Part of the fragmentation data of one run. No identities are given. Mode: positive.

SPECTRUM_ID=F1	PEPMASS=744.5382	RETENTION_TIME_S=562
744.5402 <1000>
742.5231 <81>
685.5197 <90>
684.5166 <211>
632.4136 <81>
605.5521 <40>
573.3992 <35>
572.3908 <136>
309.1530 <45>
308.1493 <224>
305.1730 <43>
290.1369 <64>
244.1326 <51>
184.0758 <62>
END

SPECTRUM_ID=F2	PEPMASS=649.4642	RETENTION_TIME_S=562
649.4651 <688>
647.4497 <1000>
589.4402 <186>
588.4395 <95>
587.4252 <206>
535.3219 <359>
477.3155 <148>
475.3028 <191>
474.2968 <106>
423.2031 <120>
363.1767 <127>
213.0797 <395>
211.0612 <473>
193.0505 <146>
END

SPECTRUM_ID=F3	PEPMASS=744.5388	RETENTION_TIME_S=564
744.5371 <1000>
742.5245 <97>
685.5206 <48>
684.5137 <149>
633.4144 <36>
632.4158 <97>
605.5501 <48>
572.3907 <110>
309.1534 <38>
308.1485 <137>
290.1353 <23>
251.0915 <149>
244.1345 <29>
184.0745 <62>
END

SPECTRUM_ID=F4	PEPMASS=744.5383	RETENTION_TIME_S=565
744.5393 <1000>
742.5258 <149>
685.5195 <72>
684.5182 <169>
633.4146 <43>
632.4158 <88>
605.5492 <40>
573.3947 <39>
572.3915 <70>
308.1492 <194>
290.1376 <42>
262.1450 <43>
251.0921 <244>
184.0736 <72>
END

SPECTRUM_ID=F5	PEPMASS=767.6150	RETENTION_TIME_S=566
751.5753 <149>
750.5909 <350>
735.5895 <159>
734.5917 <314>
640.4761 <633>
512.3541 <130>
475.3794 <232>
474.3789 <611>
309.1522 <127>
308.1485 <1000>
306.1341 <147>
262.1454 <156>
236.1492 <469>
184.0747 <354>
END

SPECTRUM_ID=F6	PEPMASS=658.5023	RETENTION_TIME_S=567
658.4996 <1000>
656.4874 <451>
548.3882 <19>
547.3785 <96>
546.3770 <280>
545.3641 <70>
544.3599 <176>
500.3712 <16>
435.2480 <31>
434.2505 <94>
432.2349 <102>
416.2397 <25>
320.1122 <25>
225.0768 <31>
END

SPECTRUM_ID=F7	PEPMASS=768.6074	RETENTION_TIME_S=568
751.5856 <357>
750.5879 <554>
735.6000 <309>
734.5914 <668>
666.5220 <256>
641.4793 <209>
640.4790 <867>
512.3600 <237>
475.3798 <385>
474.3785 <1000>
382.2227 <217>
308.1518 <648>
236.1485 <837>
184.0735 <742>
END

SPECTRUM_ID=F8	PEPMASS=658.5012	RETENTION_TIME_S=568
658.5016 <1000>
656.4865 <173>
548.3831 <17>
547.3793 <78>
546.3768 <333>
545.3624 <33>
544.3577 <105>
435.2569 <25>
434.2511 <108>
432.2352 <38>
416.2409 <32>
388.2470 <13>
322.1254 <20>
320.1099 <17>
END

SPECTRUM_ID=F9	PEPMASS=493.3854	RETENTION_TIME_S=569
493.3841 <1000>
382.2626 <308>
381.2599 <815>
338.3760 <25>
318.7844 <31>
284.3289 <26>
270.3172 <28>
270.1383 <93>
269.1354 <305>
256.2998 <26>
242.2808 <41>
223.1324 <33>
END

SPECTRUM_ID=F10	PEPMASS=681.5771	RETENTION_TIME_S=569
678.7150 <239>
666.6438 <97>
357.3911 <83>
300.2913 <108>
282.2782 <285>
282.1318 <471>
265.2524 <103>
265.1250 <111>
264.2684 <111>
264.1234 <1000>
262.1089 <98>
236.1282 <121>
192.1383 <95>
190.1255 <62>
END

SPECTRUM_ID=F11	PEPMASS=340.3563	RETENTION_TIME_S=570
340.3560 <1000>
338.3435 <8>
323.3471 <30>
322.3443 <130>
140.1468 <5>
112.1183 <8>
111.1191 <8>
98.1019 <7>
97.1061 <5>
95.0909 <7>
END

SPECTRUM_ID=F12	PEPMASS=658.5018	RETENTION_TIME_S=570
658.5005 <1000>
656.4841 <20>
548.3834 <24>
547.3807 <90>
546.3752 <310>
545.3670 <10>
544.3664 <16>
435.2556 <28>
434.2495 <77>
432.2310 <9>
416.2402 <23>
304.1191 <11>
225.0778 <9>
END

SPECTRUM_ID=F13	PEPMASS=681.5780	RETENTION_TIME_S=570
679.7090 <112>
679.4684 <88>
678.7090 <85>
300.2878 <203>
282.2802 <267>
282.1355 <503>
280.1210 <119>
265.2492 <90>
265.1328 <104>
264.2683 <167>
264.1234 <1000>
262.1105 <90>
192.1392 <193>
150.0970 <84>
END

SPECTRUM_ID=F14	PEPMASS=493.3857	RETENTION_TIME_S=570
493.3834 <1000>
478.5264 <163>
452.4750 <163>
408.4495 <384>
381.2603 <934>
356.3899 <475>
338.3784 <282>
336.8006 <206>
284.3335 <231>
270.3144 <246>
269.1378 <583>
223.1272 <178>
114.0781 <184>
109.1062 <254>
END

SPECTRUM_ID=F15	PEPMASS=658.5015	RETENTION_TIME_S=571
658.5001 <1000>
656.4902 <166>
548.3716 <30>
547.3731 <117>
546.3800 <363>
545.3573 <26>
544.3628 <114>
434.2502 <116>
432.2332 <64>
416.2366 <48>
320.1084 <36>
265.1301 <24>
227.0935 <29>
207.0644 <46>
END

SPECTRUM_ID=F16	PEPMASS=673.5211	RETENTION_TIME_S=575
630.3757 <57>
629.3723 <67>
575.5049 <42>
497.3798 <85>
425.3221 <50>
353.2635 <30>
338.2366 <63>
337.2330 <371>
266.1778 <38>
265.1781 <248>
194.1197 <40>
193.1214 <398>
178.0925 <102>
177.0897 <1000>
END

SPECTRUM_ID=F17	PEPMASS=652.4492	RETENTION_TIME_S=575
650.7491 <202>
649.7454 <262>
648.7349 <153>
608.3940 <97>
607.3873 <227>
552.3312 <252>
551.3282 <573>
497.2747 <97>
496.2685 <299>
495.2647 <1000>
440.2078 <129>
439.1998 <462>
383.1390 <115>
282.1330 <68>
END

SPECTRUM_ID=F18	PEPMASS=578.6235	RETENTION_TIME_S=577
578.6277 <1000>
576.6432 <143>
576.4386 <33>
575.4307 <74>
352.3954 <28>
340.3957 <25>
326.3708 <33>
324.3634 <71>
300.3272 <106>
296.3299 <52>
284.3330 <45>
270.3159 <40>
268.3006 <34>
267.2678 <41>
END

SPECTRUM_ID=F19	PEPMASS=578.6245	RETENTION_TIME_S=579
578.6255 <1000>
576.6406 <89>
576.4200 <51>
575.4240 <50>
562.6300 <28>
327.3839 <24>
326.3740 <35>
324.3557 <37>
300.3248 <124>
296.3320 <63>
282.3134 <20>
270.3132 <66>
268.2996 <29>
267.2725 <29>
END

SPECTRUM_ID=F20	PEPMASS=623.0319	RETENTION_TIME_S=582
623.0318 <743>
620.7021 <152>
558.0199 <324>
541.0079 <97>
540.0048 <1000>
477.9877 <467>
475.9941 <193>
455.9842 <185>
415.9716 <89>
413.9742 <183>
393.9710 <140>
331.9533 <133>
289.9425 <103>
269.9345 <88>
END

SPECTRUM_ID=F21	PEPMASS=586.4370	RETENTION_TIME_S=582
586.4397 <98>
532.3705 <34>
531.3788 <91>
530.3748 <429>
476.3104 <42>
475.3157 <346>
474.3129 <1000>
420.2529 <32>
419.2523 <96>
418.2484 <347>
362.1831 <170>
324.2051 <35>
306.1254 <70>
END

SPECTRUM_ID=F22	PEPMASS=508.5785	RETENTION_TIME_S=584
508.5793 <1000>
506.5617 <9>
357.3924 <23>
356.3881 <136>
338.3781 <11>
284.3327 <21>
256.3017 <21>
256.2647 <14>
END

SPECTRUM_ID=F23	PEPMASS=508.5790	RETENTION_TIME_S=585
508.5795 <1000>
506.5648 <12>
357.3903 <22>
356.3874 <124>
338.3783 <11>
285.3376 <6>
284.3314 <23>
256.3003 <22>
256.2670 <6>
END

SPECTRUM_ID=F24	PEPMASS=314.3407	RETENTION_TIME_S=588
284.3221 <32>
283.3176 <241>
282.3139 <1000>
268.2971 <108>
254.2812 <44>
244.2634 <119>
226.2512 <81>
198.2174 <53>
170.1953 <73>
156.1751 <63>
114.1294 <30>
END

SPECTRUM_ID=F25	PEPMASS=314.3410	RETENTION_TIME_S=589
314.3409 <163>
283.3191 <330>
282.3163 <1000>
268.3004 <86>
244.2682 <54>
240.2691 <42>
227.2538 <46>
226.2558 <85>
212.2395 <61>
184.2110 <53>
END

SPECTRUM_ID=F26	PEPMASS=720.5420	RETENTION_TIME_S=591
720.5394 <1000>
609.4263 <170>
608.4147 <340>
578.5173 <191>
577.5179 <394>
567.3184 <97>
548.3994 <104>
496.2871 <241>
452.2977 <86>
436.2724 <190>
324.1472 <89>
306.1335 <98>
278.1361 <294>
260.1272 <136>
END

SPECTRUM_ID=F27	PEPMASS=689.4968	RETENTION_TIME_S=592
689.4951 <1000>
687.4415 <25>
686.4271 <56>
630.3799 <30>
580.3768 <24>
579.3787 <35>
578.3728 <79>
577.3705 <282>
467.2468 <28>
466.2517 <27>
465.2406 <111>
433.3091 <21>
393.3200 <17>
353.1193 <23>
END

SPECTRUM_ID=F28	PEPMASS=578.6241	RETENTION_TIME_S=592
578.6266 <1000>
576.6493 <83>
576.4172 <21>
562.6219 <29>
352.3946 <21>
324.3627 <26>
301.3270 <21>
300.3211 <120>
296.3211 <48>
295.2971 <33>
270.3160 <102>
270.2843 <27>
268.2968 <40>
267.2659 <20>
END

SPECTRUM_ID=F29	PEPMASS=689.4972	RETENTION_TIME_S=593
689.4973 <1000>
687.4163 <34>
686.4490 <109>
580.3892 <46>
579.3907 <172>
578.3703 <55>
577.3727 <272>
467.2648 <103>
465.2413 <77>
409.1912 <26>
353.1159 <37>
241.0665 <46>
169.0520 <48>
151.0761 <32>
END

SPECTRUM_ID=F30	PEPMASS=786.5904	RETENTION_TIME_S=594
786.5880 <493>
784.5708 <87>
675.4556 <32>
674.4576 <90>
208.0003 <40>
185.0774 <66>
184.0748 <1000>
END

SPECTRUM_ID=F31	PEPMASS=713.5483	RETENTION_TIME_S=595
713.5482 <364>
711.5966 <111>
710.5899 <169>
475.3810 <43>
474.3748 <103>
472.3603 <55>
435.3069 <63>
434.3102 <296>
433.3065 <1000>
241.0710 <81>
236.1499 <68>
221.0461 <31>
END

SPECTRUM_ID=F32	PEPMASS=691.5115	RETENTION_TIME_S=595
691.5098 <1000>
689.4964 <211>
689.3701 <12>
580.3892 <62>
579.3823 <184>
579.3324 <13>
578.3737 <26>
577.3717 <78>
575.5049 <13>
467.2647 <47>
465.2445 <47>
353.1156 <11>
340.2873 <12>
95.0904 <13>
END

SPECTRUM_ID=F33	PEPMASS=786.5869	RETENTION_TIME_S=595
786.5880 <593>
784.5756 <108>
675.4626 <40>
674.4627 <69>
185.0784 <48>
184.0748 <1000>
END

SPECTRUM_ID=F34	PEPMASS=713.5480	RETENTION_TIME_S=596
713.5455 <405>
711.5920 <101>
710.5930 <172>
474.3738 <79>
435.3129 <42>
434.3098 <302>
433.3057 <1000>
241.0712 <65>
236.1506 <51>
221.0468 <49>
END

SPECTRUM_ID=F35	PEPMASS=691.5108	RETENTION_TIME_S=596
691.5106 <1000>
689.4977 <353>
635.4612 <12>
580.3917 <81>
579.3859 <221>
578.3716 <51>
577.3688 <197>
575.4995 <32>
467.2531 <65>
466.2518 <23>
465.2429 <78>
449.2415 <23>
403.2292 <18>
393.3171 <17>
END

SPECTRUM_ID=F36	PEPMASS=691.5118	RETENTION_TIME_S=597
691.5102 <1000>
689.4923 <382>
597.4857 <16>
581.3984 <28>
580.3940 <47>
579.3809 <235>
578.3673 <101>
577.3668 <223>
575.4958 <18>
467.2609 <53>
466.2461 <17>
465.2500 <82>
391.1694 <26>
263.2482 <18>
END

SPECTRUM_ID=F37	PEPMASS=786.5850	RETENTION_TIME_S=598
786.5870 <373>
784.5750 <133>
674.4542 <97>
672.4408 <38>
185.0770 <67>
184.0742 <1000>
END

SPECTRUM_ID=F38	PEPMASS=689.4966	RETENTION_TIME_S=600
689.4954 <1000>
687.4431 <40>
686.4320 <32>
647.4324 <28>
591.3603 <26>
580.3812 <44>
579.3818 <171>
578.3683 <109>
577.3707 <313>
535.3015 <29>
467.2652 <28>
465.2423 <179>
375.2992 <21>
241.0682 <29>
END

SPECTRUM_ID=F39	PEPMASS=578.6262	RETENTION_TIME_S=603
578.6229 <1000>
576.6420 <110>
562.6220 <48>
352.3905 <36>
326.3765 <44>
300.3264 <100>
297.3396 <22>
285.3322 <21>
282.3287 <22>
280.2718 <21>
270.3130 <58>
268.3005 <37>
267.2673 <25>
239.2380 <27>
END

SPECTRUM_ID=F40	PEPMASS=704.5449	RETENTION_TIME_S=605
704.5468 <244>
546.4182 <122>
462.2848 <289>
435.2929 <199>
434.2896 <542>
350.1601 <476>
323.1699 <171>
322.1652 <1000>
305.1579 <158>
304.1548 <712>
287.1423 <178>
286.1433 <819>
245.1172 <251>
190.1250 <481>
END

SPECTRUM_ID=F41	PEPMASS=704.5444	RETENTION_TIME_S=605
704.5418 <288>
546.4133 <148>
462.2822 <350>
435.2923 <230>
434.2893 <515>
350.1589 <581>
323.1650 <141>
322.1640 <1000>
304.1537 <663>
287.1498 <143>
286.1439 <956>
276.1582 <200>
245.1176 <296>
190.1241 <340>
END

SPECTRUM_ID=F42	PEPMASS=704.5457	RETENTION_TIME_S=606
704.5392 <226>
463.2854 <138>
462.2824 <396>
435.2946 <143>
434.2909 <481>
350.1574 <600>
323.1667 <162>
322.1647 <1000>
305.1580 <136>
304.1547 <738>
286.1440 <682>
276.1598 <180>
245.1164 <264>
190.1240 <316>
END

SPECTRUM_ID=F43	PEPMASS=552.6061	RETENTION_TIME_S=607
552.6053 <1000>
550.6259 <994>
550.5272 <64>
534.5978 <121>
357.3944 <130>
356.3868 <370>
300.3282 <85>
297.3321 <114>
296.3299 <716>
284.3347 <60>
282.3163 <69>
268.3027 <39>
268.2746 <63>
267.2688 <313>
END

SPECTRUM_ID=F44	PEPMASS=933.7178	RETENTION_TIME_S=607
933.7194 <583>
916.7100 <374>
915.7159 <374>
847.6177 <138>
846.6270 <539>
845.6261 <1000>
804.6146 <142>
793.5947 <190>
693.5108 <198>
680.5019 <173>
653.4723 <244>
635.4665 <264>
335.2197 <292>
317.2073 <160>
END

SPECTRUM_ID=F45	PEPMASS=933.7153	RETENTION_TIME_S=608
933.7162 <871>
917.7069 <175>
916.7086 <270>
915.7115 <468>
846.6216 <606>
845.6259 <1000>
805.6160 <156>
804.6241 <270>
794.5851 <212>
793.5881 <159>
764.5967 <192>
680.4984 <248>
653.4714 <254>
335.2175 <503>
END

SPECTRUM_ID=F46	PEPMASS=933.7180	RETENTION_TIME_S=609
933.7200 <493>
916.6994 <191>
915.7040 <232>
846.6313 <499>
845.6246 <1000>
804.6194 <216>
764.5881 <178>
680.4902 <186>
654.4711 <191>
653.4738 <132>
621.4837 <146>
485.3612 <135>
335.2195 <327>
317.2097 <135>
END

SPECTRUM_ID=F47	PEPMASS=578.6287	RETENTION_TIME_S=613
578.6282 <1000>
576.6371 <118>
576.5878 <69>
562.6317 <69>
352.3987 <67>
326.3746 <107>
325.3756 <44>
324.3639 <44>
312.3599 <40>
300.3280 <322>
296.3335 <89>
270.3128 <76>
268.3000 <94>
239.2346 <51>
END

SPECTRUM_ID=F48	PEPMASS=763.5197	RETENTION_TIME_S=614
500.3957 <34>
498.3883 <53>
495.2690 <40>
186.0769 <32>
185.0792 <72>
184.0743 <341>
103.1323 <32>
102.1328 <1000>
101.0762 <976>
98.0797 <45>
97.0811 <77>
END

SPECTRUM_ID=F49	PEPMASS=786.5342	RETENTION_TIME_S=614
664.4597 <41>
663.4551 <63>
608.3952 <88>
607.3923 <183>
552.3281 <60>
551.3272 <197>
496.2656 <56>
495.2671 <161>
185.0811 <30>
184.0753 <462>
125.0896 <129>
124.0911 <1000>
123.0963 <64>
122.1009 <32>
END

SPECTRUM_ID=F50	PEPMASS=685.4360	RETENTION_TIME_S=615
685.4363 <1000>
END

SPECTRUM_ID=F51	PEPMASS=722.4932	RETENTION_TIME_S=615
686.4373 <61>
685.4366 <1000>
664.4606 <106>
663.4519 <202>
609.4022 <39>
608.3922 <149>
607.3922 <438>
553.3336 <30>
552.3306 <216>
551.3282 <660>
497.2720 <37>
496.2678 <215>
495.2654 <716>
439.2005 <157>
END

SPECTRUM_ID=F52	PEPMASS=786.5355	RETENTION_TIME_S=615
664.4611 <69>
663.4502 <178>
608.3948 <123>
607.3891 <224>
552.3367 <91>
551.3311 <212>
496.2639 <74>
495.2640 <265>
185.0820 <38>
184.0754 <436>
125.0853 <112>
124.0910 <1000>
123.0946 <126>
122.1009 <37>
END

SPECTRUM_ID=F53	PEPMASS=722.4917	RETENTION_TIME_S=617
686.4379 <71>
685.4362 <1000>
664.4582 <94>
663.4565 <181>
609.4053 <33>
608.3948 <158>
607.3917 <431>
553.3360 <36>
552.3314 <213>
551.3276 <571>
496.2698 <186>
495.2647 <510>
440.2050 <35>
439.2011 <107>
END

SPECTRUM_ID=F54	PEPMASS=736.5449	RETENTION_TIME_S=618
551.3283 <38>
499.3821 <144>
498.3770 <412>
481.3670 <35>
480.3702 <113>
476.3874 <51>
475.3845 <296>
474.3771 <1000>
457.3654 <42>
456.3655 <125>
237.1542 <48>
236.1504 <535>
162.1170 <59>
144.1040 <49>
END

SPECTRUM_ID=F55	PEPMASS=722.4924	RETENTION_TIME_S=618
686.4395 <58>
685.4346 <1000>
664.4585 <42>
663.4535 <113>
608.3944 <102>
607.3892 <228>
552.3312 <117>
551.3277 <339>
496.2682 <106>
495.2639 <395>
439.2023 <71>
END

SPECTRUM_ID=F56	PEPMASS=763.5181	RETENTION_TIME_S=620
672.5228 <79>
501.3936 <52>
500.3823 <64>
498.3767 <97>
236.1467 <75>
186.0788 <84>
185.0795 <101>
184.0761 <535>
103.1368 <70>
102.1323 <812>
102.0769 <63>
101.0763 <1000>
100.1173 <83>
98.0801 <137>
END

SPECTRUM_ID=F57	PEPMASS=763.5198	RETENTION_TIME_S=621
672.5400 <35>
603.5296 <36>
577.5117 <34>
500.3951 <151>
237.1536 <42>
236.1485 <94>
185.0770 <114>
184.0747 <457>
102.1337 <573>
102.0802 <50>
101.0767 <1000>
100.1183 <61>
98.0765 <56>
97.0812 <66>
END

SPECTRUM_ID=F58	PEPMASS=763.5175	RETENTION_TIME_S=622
761.6066 <83>
673.5331 <107>
672.5367 <124>
500.3941 <171>
499.3811 <107>
498.3797 <172>
236.1512 <68>
185.0793 <140>
184.0737 <555>
103.1346 <87>
102.1327 <585>
102.0789 <93>
101.0759 <1000>
98.0770 <73>
END

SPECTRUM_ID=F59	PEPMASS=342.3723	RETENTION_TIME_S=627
342.3727 <174>
340.3954 <511>
340.2997 <66>
283.3138 <96>
282.3140 <161>
272.2940 <690>
256.2961 <195>
255.2790 <71>
254.2847 <1000>
240.2747 <58>
174.1861 <62>
142.1620 <99>
114.1338 <57>
100.1167 <81>
END

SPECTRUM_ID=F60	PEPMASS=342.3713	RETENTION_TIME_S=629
342.3702 <75>
340.3879 <247>
310.3468 <69>
282.3168 <158>
273.2982 <136>
272.2930 <425>
257.3047 <51>
256.3015 <51>
255.2901 <185>
254.2844 <1000>
216.2334 <56>
198.2279 <69>
142.1616 <45>
128.1452 <60>
END

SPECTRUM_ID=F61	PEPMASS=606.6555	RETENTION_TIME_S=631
606.6554 <1000>
604.6689 <57>
604.6411 <37>
590.6603 <45>
588.6198 <24>
356.3888 <34>
352.3904 <78>
341.3918 <23>
324.3369 <26>
323.3353 <45>
296.3324 <77>
284.3202 <33>
282.3085 <26>
267.2644 <87>
END

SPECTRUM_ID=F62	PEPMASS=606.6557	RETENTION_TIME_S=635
606.6541 <1000>
604.6779 <35>
604.6323 <31>
590.6687 <31>
590.6386 <30>
352.3936 <111>
341.3969 <22>
340.3951 <28>
323.3273 <46>
296.3320 <129>
284.3314 <45>
282.3136 <41>
268.2678 <27>
267.2674 <114>
END

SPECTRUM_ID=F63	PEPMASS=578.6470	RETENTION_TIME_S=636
578.6553 <1000>
576.6393 <164>
562.6364 <71>
352.3929 <71>
326.3753 <58>
300.3235 <319>
296.3340 <65>
284.3351 <101>
282.3174 <78>
282.2811 <62>
271.3168 <50>
270.3142 <80>
268.3001 <62>
268.2674 <59>
END

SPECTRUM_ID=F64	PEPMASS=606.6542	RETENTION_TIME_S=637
606.6541 <1000>
604.6484 <25>
590.6628 <46>
356.3881 <16>
352.3878 <61>
340.3952 <15>
324.3365 <24>
323.3279 <88>
300.3463 <14>
298.2934 <16>
296.3340 <68>
284.3280 <42>
268.2488 <15>
267.2660 <58>
END

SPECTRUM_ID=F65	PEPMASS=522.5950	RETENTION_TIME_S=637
522.5939 <1000>
520.5855 <173>
506.5569 <53>
370.3675 <81>
356.3936 <73>
352.3539 <73>
328.3528 <123>
300.3274 <71>
296.3339 <189>
284.3339 <54>
282.3116 <94>
270.3189 <53>
269.3072 <52>
268.2978 <341>
END

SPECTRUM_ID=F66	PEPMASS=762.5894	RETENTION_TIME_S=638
762.5882 <819>
672.5182 <82>
651.4668 <114>
650.4630 <258>
538.3339 <188>
500.3981 <86>
498.3848 <113>
418.2593 <75>
362.1919 <66>
306.1368 <115>
260.1277 <62>
236.1474 <100>
185.0804 <118>
184.0759 <1000>
END

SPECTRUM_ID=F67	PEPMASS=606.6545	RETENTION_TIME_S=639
606.6547 <1000>
604.6462 <35>
590.6487 <33>
352.3913 <60>
323.3293 <39>
300.3243 <21>
297.3370 <19>
296.3301 <89>
285.3370 <25>
284.3319 <27>
282.3096 <24>
270.3199 <19>
268.2707 <19>
267.2700 <96>
END

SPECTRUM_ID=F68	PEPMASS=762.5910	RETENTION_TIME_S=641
762.5887 <580>
760.6052 <69>
759.5920 <59>
672.5201 <103>
671.5191 <57>
650.4567 <235>
538.3439 <97>
500.3907 <106>
498.3680 <68>
362.1914 <73>
306.1327 <114>
288.1327 <60>
185.0801 <125>
184.0752 <1000>
END

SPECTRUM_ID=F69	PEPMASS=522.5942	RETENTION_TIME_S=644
522.5923 <1000>
520.5795 <80>
506.5594 <39>
370.3674 <74>
354.3651 <42>
352.3525 <84>
329.3497 <41>
328.3544 <111>
296.3309 <162>
282.3218 <54>
272.3000 <37>
270.3157 <84>
270.2821 <38>
268.3008 <142>
END

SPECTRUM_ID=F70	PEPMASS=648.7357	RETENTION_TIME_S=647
648.7351 <1000>
646.7369 <84>
646.6928 <73>
614.3734 <31>
537.6183 <42>
370.3633 <28>
353.2864 <33>
341.3561 <30>
340.3866 <43>
338.3800 <48>
328.3279 <44>
283.2786 <26>
221.1906 <30>
173.1009 <58>
END

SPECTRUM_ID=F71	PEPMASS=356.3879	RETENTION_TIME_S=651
356.3916 <108>
354.4092 <1000>
310.3537 <36>
300.3286 <37>
254.2842 <50>
244.2600 <31>
END

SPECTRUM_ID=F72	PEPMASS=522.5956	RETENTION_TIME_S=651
522.5945 <1000>
520.5814 <88>
506.5656 <90>
356.3902 <26>
354.3736 <41>
340.3929 <33>
328.3577 <94>
310.3461 <31>
296.3300 <135>
282.3217 <68>
272.2951 <35>
270.3169 <98>
270.2807 <35>
268.3014 <116>
END

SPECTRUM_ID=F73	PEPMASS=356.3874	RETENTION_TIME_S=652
356.3875 <194>
354.4092 <1000>
315.0338 <32>
311.3581 <36>
310.3472 <169>
END

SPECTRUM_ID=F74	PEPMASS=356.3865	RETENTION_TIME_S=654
354.4080 <1000>
338.3753 <42>
311.3502 <39>
310.3440 <43>
301.3304 <36>
300.3271 <79>
282.3082 <65>
268.3003 <52>
END

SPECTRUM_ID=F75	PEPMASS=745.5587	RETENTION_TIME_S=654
745.5567 <1000>
743.6961 <48>
742.5130 <41>
700.4803 <43>
634.4438 <126>
633.4362 <256>
521.3082 <90>
402.2282 <48>
355.2473 <41>
222.0543 <42>
184.0743 <66>
129.0664 <41>
120.9704 <46>
101.0693 <43>
END

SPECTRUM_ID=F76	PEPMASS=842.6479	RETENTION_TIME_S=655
842.6459 <1000>
840.6376 <183>
785.5873 <29>
731.5433 <36>
730.5500 <55>
730.5062 <90>
729.5272 <24>
618.3928 <50>
488.2596 <33>
408.1950 <29>
339.1297 <26>
281.1061 <31>
267.0227 <27>
189.0947 <26>
END

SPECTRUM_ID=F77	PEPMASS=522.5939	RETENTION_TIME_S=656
522.5953 <1000>
520.5795 <130>
371.3675 <36>
370.3635 <24>
356.3873 <31>
354.3692 <26>
352.3918 <32>
329.3665 <48>
328.3592 <69>
298.3446 <25>
296.3318 <159>
282.3068 <44>
270.3135 <56>
268.3048 <131>
END

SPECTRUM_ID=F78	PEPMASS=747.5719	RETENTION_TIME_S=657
747.5733 <1000>
745.5576 <217>
636.4469 <65>
635.4446 <147>
635.3213 <13>
634.4424 <42>
633.4324 <67>
525.3315 <12>
523.3216 <79>
521.3053 <31>
488.3903 <20>
480.3618 <12>
251.1249 <13>
140.0814 <12>
END

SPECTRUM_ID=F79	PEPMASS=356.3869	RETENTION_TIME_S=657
354.4075 <387>
310.3445 <43>
301.3303 <127>
300.3248 <1000>
282.3130 <104>
END

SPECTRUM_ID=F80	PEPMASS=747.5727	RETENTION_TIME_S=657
747.5742 <1000>
745.5576 <96>
637.4647 <12>
636.4503 <62>
635.4487 <150>
633.4259 <28>
523.3237 <55>
521.3144 <14>
505.3098 <21>
488.3840 <8>
433.3030 <9>
391.2928 <7>
236.1505 <14>
184.0745 <12>
END

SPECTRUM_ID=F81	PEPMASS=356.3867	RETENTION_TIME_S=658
354.4070 <178>
301.3285 <171>
300.3253 <1000>
282.3141 <97>
END

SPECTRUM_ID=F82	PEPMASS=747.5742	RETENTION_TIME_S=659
747.5730 <1000>
745.5568 <384>
637.4609 <31>
636.4507 <67>
636.3555 <21>
635.4446 <174>
634.4394 <27>
633.4303 <94>
524.3190 <22>
523.3264 <22>
521.3137 <47>
505.3200 <20>
498.3758 <22>
488.3953 <17>
END

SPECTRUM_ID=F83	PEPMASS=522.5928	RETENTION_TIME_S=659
522.5933 <1000>
520.5780 <95>
354.3746 <27>
328.3561 <61>
310.3446 <26>
297.3363 <33>
296.3312 <136>
282.3132 <57>
271.3081 <31>
270.3113 <82>
269.3057 <28>
268.3030 <111>
256.3030 <23>
212.2427 <23>
END

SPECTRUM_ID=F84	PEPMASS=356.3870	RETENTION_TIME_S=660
354.4084 <152>
301.3282 <227>
300.3249 <1000>
282.3136 <94>
END

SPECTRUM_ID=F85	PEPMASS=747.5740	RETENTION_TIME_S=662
747.5770 <1000>
745.5580 <326>
636.4565 <79>
635.4518 <200>
634.4326 <61>
633.4333 <110>
524.3210 <25>
523.3241 <72>
522.3062 <42>
521.3134 <50>
505.3081 <24>
236.1685 <26>
184.0735 <48>
158.9821 <18>
END

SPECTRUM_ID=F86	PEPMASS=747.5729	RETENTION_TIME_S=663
747.5764 <1000>
745.5592 <355>
636.4462 <79>
635.4467 <195>
634.4391 <48>
633.4300 <116>
524.2939 <17>
523.3246 <43>
521.3091 <26>
503.2949 <34>
433.3006 <18>
423.3370 <17>
307.1211 <16>
242.0798 <17>
END

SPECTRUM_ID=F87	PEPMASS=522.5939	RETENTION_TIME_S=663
522.5919 <1000>
520.5735 <66>
506.5787 <34>
356.3799 <32>
328.3528 <103>
300.3193 <34>
298.2930 <26>
296.3303 <129>
284.3289 <50>
282.3098 <28>
270.3177 <56>
269.2988 <35>
268.2982 <153>
240.2676 <27>
END

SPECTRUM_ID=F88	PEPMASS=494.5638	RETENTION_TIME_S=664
494.5635 <1000>
384.4194 <27>
366.4143 <30>
338.3811 <36>
301.3234 <40>
301.3008 <21>
300.3253 <316>
285.3313 <20>
284.3347 <25>
282.3162 <32>
270.3087 <32>
270.2784 <34>
256.2958 <36>
242.2849 <39>
END

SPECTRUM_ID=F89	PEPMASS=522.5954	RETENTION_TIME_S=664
522.5933 <1000>
520.5766 <46>
507.5645 <40>
506.5676 <32>
328.3550 <48>
310.3485 <32>
300.3237 <34>
296.3296 <133>
284.3346 <24>
282.3157 <44>
270.3166 <68>
268.3003 <280>
256.3137 <20>
168.1392 <20>
END

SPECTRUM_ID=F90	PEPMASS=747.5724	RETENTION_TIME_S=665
747.5716 <415>
745.5603 <1000>
635.4473 <150>
634.4360 <154>
633.4321 <347>
521.3143 <96>
503.3001 <45>
498.3751 <38>
427.2383 <37>
409.1789 <59>
184.0723 <40>
133.0899 <47>
END

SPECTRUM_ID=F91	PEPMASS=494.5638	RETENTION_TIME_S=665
494.5629 <1000>
492.5410 <36>
370.3209 <14>
301.3232 <56>
300.3250 <204>
284.3321 <44>
282.3126 <60>
270.3113 <19>
256.3076 <18>
242.2850 <40>
223.0923 <14>
213.2341 <14>
213.0171 <14>
109.1060 <15>
END

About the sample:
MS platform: impact
Study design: Extracts of Trachymyrmex septentrionalis fungus garden and ants (adults, and treated groups) colonized or treated with three Trichoderma strains, compared with PBS control. The design aims to profile metabolites produced by Trichoderma in fungus gardens.
Run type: blank
Project: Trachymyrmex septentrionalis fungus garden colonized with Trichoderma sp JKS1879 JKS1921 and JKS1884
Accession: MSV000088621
